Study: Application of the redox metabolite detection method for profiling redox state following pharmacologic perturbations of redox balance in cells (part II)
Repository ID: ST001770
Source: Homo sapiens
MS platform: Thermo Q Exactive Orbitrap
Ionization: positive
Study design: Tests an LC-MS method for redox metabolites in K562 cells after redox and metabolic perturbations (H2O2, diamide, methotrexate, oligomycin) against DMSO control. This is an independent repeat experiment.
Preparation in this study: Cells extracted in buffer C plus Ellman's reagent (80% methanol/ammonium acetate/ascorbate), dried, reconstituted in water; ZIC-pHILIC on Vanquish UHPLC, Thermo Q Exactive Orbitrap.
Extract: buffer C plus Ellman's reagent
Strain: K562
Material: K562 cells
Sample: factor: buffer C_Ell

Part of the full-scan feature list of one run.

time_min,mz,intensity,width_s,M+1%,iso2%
9.51,74.096,3.1e6,30,-,-
9.51,355.067,3.1e6,11,13,-
9.51,76.039,1.2e6,9,-,-
9.54,399.144,7.9e7,13,15,4
9.54,298.096,4.8e6,13,11,-
9.54,250.093,2.0e6,13,-,-
9.58,106.050,1.0e7,13,4,-
9.61,216.063,6.8e6,13,7,-
9.61,76.039,4.2e6,11,-,-
9.61,582.209,2.4e6,13,-,-
9.65,389.120,2.7e6,17,-,-
9.65,395.160,2.0e6,19,-,-
9.65,427.105,1.9e6,17,-,-
9.65,184.056,1.8e6,11,-,-
9.65,184.100,1.2e6,13,-,-
9.69,184.073,2.0e9,15,5,1
9.69,367.138,3.5e8,13,11,2
9.69,550.205,1.2e7,11,19,-
9.69,339.107,7.1e6,13,9,-
9.69,185.070,6.6e6,15,-,-
9.69,125.000,6.2e6,15,-,-
9.69,98.984,2.1e6,26,-,-
9.69,156.042,1.9e6,13,-,-
9.69,104.107,1.3e6,13,-,-
9.72,148.060,1.1e8,13,6,1
9.72,130.050,2.6e7,11,-,-
9.72,184.066,1.4e7,15,-,-
9.72,84.044,5.8e6,9,-,-
9.72,206.055,5.0e6,24,-,-
9.72,102.055,4.6e6,11,-,-
9.72,184.141,2.6e6,17,-,-
9.72,86.096,1.2e6,19,-,-
9.76,184.085,4.6e6,13,-,-
9.76,176.055,4.2e6,13,-,-
9.76,158.045,1.6e6,13,-,-
9.83,176.103,3.9e6,15,-,-
9.83,159.076,3.2e6,17,-,-
9.86,710.115,1.5e6,13,-,-
9.90,505.068,1.2e8,15,20,8
9.90,688.133,1.0e7,13,27,12
9.90,134.045,6.9e6,13,6,-
9.90,262.050,5.2e6,49,-,-
9.90,162.076,1.4e6,13,-,-
9.94,306.075,3.1e6,13,12,5
9.94,527.051,2.8e6,13,21,13
9.94,173.021,2.2e6,11,-,-
9.94,88.039,1.4e6,13,-,-
10.04,489.114,5.8e6,13,15,-
10.04,428.036,5.7e6,17,13,4
10.04,716.103,3.1e6,11,24,10
10.04,74.096,2.6e6,11,-,-
10.11,212.043,1.0e8,13,4,1
10.11,104.107,3.9e7,11,-,-
10.11,423.078,1.8e7,11,8,-
10.11,395.108,9.9e6,13,10,2
10.11,132.077,7.1e6,13,4,-
10.11,634.113,2.8e6,9,22,-
10.11,276.118,1.9e6,15,13,-
10.11,131.118,1.1e6,11,-,-
10.15,114.066,2.9e6,13,6,-
10.15,819.123,1.9e6,13,27,8
10.19,608.088,1.4e7,17,18,5
10.19,204.086,7.0e6,15,8,-
10.19,138.055,2.1e6,15,10,-
10.19,245.113,2.0e6,15,12,-
10.19,114.091,1.4e6,15,-,-
10.22,104.107,4.5e7,15,5,-
10.29,630.070,1.4e6,15,20,-
10.37,156.077,7.7e6,13,-,-
10.37,399.144,2.2e6,20,-,-
10.37,231.097,1.2e6,15,10,-
10.40,122.071,2.3e6,20,-,-
10.44,265.111,1.3e7,24,12,4
10.44,146.165,7.3e6,13,9,-
10.44,241.031,1.5e6,13,6,-
10.62,204.086,1.5e6,15,8,-
10.66,416.860,1.3e6,13,-,-
10.73,223.074,1.5e7,15,7,5
10.73,335.073,1.8e6,13,11,-
10.77,74.096,3.0e6,159,-,-
10.77,147.076,1.6e6,56,-,-
10.77,98.984,1.4e6,15,-,-
10.80,203.052,1.9e7,11,6,1
10.80,279.047,7.8e6,11,7,2
10.80,198.097,5.3e6,13,7,-
10.80,383.115,2.4e6,11,15,-
10.80,130.050,2.1e6,22,-,-
10.80,283.018,2.0e6,17,8,-
10.80,244.079,1.4e6,11,-,-
10.84,243.026,2.4e6,13,7,-
10.84,447.067,2.2e6,13,11,-
10.84,171.113,1.7e6,191,11,-
10.84,324.058,1.2e6,13,-,-
10.87,212.095,2.3e7,56,-,-
10.87,273.036,1.8e6,17,8,-
10.98,508.002,5.6e7,17,12,3
10.98,529.969,4.8e6,15,26,17
10.98,136.062,4.4e6,15,6,-
10.98,348.069,1.9e6,24,9,-
10.98,428.036,1.7e6,22,12,-
10.98,570.998,1.6e6,17,28,19
10.98,337.171,1.3e6,17,14,-
11.09,405.009,7.5e6,15,10,3
11.09,584.088,3.3e6,15,18,5
11.09,422.035,2.6e6,15,9,3
11.16,291.129,5.9e6,11,10,1
11.20,175.144,2.2e6,15,9,-
11.31,305.097,1.2e7,13,11,2
11.31,350.155,6.5e6,15,14,2
11.31,427.094,3.9e6,13,14,8
11.31,130.050,1.4e6,109,-,-
11.31,225.015,1.3e6,13,7,-
11.31,127.039,1.2e6,15,7,-
11.34,375.114,4.0e6,13,14,3
11.34,148.060,3.1e6,15,6,-
11.34,327.079,2.5e6,13,11,-
11.34,283.018,1.7e6,15,8,-
11.41,203.150,9.3e6,20,8,-
11.41,242.641,4.6e6,15,21,-
11.41,277.102,2.5e6,13,10,-
11.82,156.077,2.6e6,15,-,-
11.82,613.158,2.6e6,15,24,8
11.85,146.165,1.5e6,35,8,-
12.03,263.087,1.5e6,15,8,-
12.11,484.975,8.8e6,17,9,3
12.11,502.002,5.1e6,17,11,4
12.11,276.195,3.2e6,532,-,-
12.11,506.957,1.6e6,17,10,-
12.11,213.098,1.5e6,35,11,4
12.18,322.992,7.5e6,17,6,2
12.18,341.002,3.4e6,20,6,2
12.18,210.061,1.5e6,13,6,-
12.22,362.984,2.1e6,17,7,3
12.25,189.159,6.5e6,20,10,-
12.29,215.016,1.2e6,17,7,-
12.40,483.991,4.3e6,17,9,3
12.54,116.070,6.1e6,22,6,-
12.54,133.097,4.8e6,22,6,-
12.54,115.086,1.9e6,22,7,-
12.61,156.077,1.8e6,68,-,-
12.80,243.964,1.4e6,17,6,4
12.87,161.128,5.2e6,17,8,-
13.05,405.009,1.4e6,15,10,-
13.12,523.997,2.5e6,24,12,4
13.52,137.071,2.9e7,31,8,-
13.52,169.094,2.1e6,22,-,-
13.52,129.138,1.2e6,20,-,-
13.56,130.086,1.8e7,17,6,-
13.59,147.113,3.5e7,20,7,-
13.59,358.200,2.6e6,17,14,5
13.59,246.180,2.0e6,20,13,-
13.67,322.076,6.1e6,13,12,2
13.67,344.058,2.4e6,13,12,-
14.07,175.126,1.9e6,24,-,-
14.10,371.211,4.3e6,28,14,-
14.10,116.070,1.6e6,24,-,-
14.14,130.097,1.9e6,26,-,-
14.17,175.119,3.5e8,24,7,-
14.17,349.230,1.4e7,22,12,2
14.17,158.092,3.0e6,22,-,-
14.17,523.341,2.3e6,19,21,-
14.21,176.116,4.7e6,28,8,-
14.21,386.206,3.5e6,33,-,-
14.21,175.111,3.0e6,19,-,-
14.25,175.111,2.3e6,15,-,-
14.25,185.127,1.9e6,26,-,-
14.32,175.128,1.5e6,19,-,-
14.36,197.101,3.0e6,41,7,-
14.43,74.096,2.7e6,193,-,-
14.68,189.134,1.8e6,22,8,-
15.34,175.119,5.1e6,28,-,-
15.45,118.086,2.6e6,452,-,-
15.45,129.138,1.2e6,39,-,-
18.26,128.953,1.2e6,9,-,-
18.37,118.086,2.0e6,26,-,-
18.66,129.138,1.3e6,168,-,-
18.80,234.076,1.3e6,43,-,-
18.84,74.096,1.7e6,17,-,-
18.95,128.953,2.2e8,26,1,1
18.95,234.917,8.3e7,26,2,1
18.95,340.881,4.1e7,23,4,2
18.95,380.873,2.7e7,21,4,2
18.95,168.946,2.4e7,26,2,-
18.95,446.845,2.2e7,21,-,-
18.95,552.810,1.2e7,21,7,3
18.95,318.899,1.0e7,26,5,2
18.95,208.938,5.4e6,26,-,-
18.95,636.791,4.8e6,19,8,-
18.95,658.773,4.4e6,21,9,4
18.95,592.801,4.3e6,21,-,-
18.95,592.827,4.0e6,21,10,4
18.95,252.928,3.4e6,26,-,-
18.95,464.882,3.3e6,21,-,-
18.95,314.902,3.0e6,23,-,-
18.95,720.773,2.6e6,19,10,-
18.95,358.891,2.3e6,23,-,-
18.95,782.773,1.8e6,19,11,-
18.95,764.736,1.8e6,21,10,-
18.95,420.866,1.8e6,21,-,-
18.95,804.756,1.8e6,19,11,-
18.95,541.819,1.4e6,21,-,-
18.95,822.792,1.2e6,19,22,-
18.95,826.737,1.2e6,19,15,-
18.98,274.909,7.2e7,23,2,1
18.98,486.838,1.2e7,21,-,-
18.98,424.863,1.0e7,21,6,-
18.98,402.881,8.6e6,23,6,3
18.98,530.828,5.3e6,21,6,5
18.98,508.846,5.1e6,21,-,-
18.98,296.917,4.8e6,26,-,-
18.98,486.864,4.0e6,21,7,-
18.98,614.809,4.0e6,21,8,5
18.98,570.846,3.8e6,21,9,-
18.98,676.809,3.3e6,19,9,-
18.98,654.828,3.1e6,21,9,-
18.98,698.791,2.8e6,19,-,-
18.98,526.882,1.9e6,21,9,-
18.98,548.864,1.8e6,21,8,-
18.98,632.846,1.7e6,21,-,-
18.98,698.764,1.6e6,19,-,-
18.98,738.810,1.6e6,19,-,-
18.98,760.791,1.5e6,17,-,-
18.98,354.894,1.4e6,21,-,-
18.98,380.899,1.4e6,26,-,-
18.98,435.854,1.4e6,21,-,-
18.98,742.755,1.3e6,19,15,-
18.98,581.837,1.2e6,19,-,-
18.98,499.827,1.2e6,19,-,-
19.02,128.949,1.5e6,15,-,-
19.02,447.849,1.2e6,21,-,-
19.49,144.927,4.2e6,13,1,8
19.63,160.901,7.7e6,17,1,14
19.63,94.929,3.6e6,9,-,-
19.67,178.873,6.4e6,9,-,-
19.70,298.813,2.0e6,20,-,-
19.74,176.875,3.3e7,20,1,1
19.74,94.929,6.5e6,17,-,-
19.74,314.787,3.9e6,17,3,35
19.74,232.841,2.2e6,17,-,-
19.74,250.050,2.0e6,37,9,8
19.74,276.831,1.5e6,17,-,-
19.78,376.787,1.1e6,17,4,32
20.40,144.927,1.2e6,39,-,-
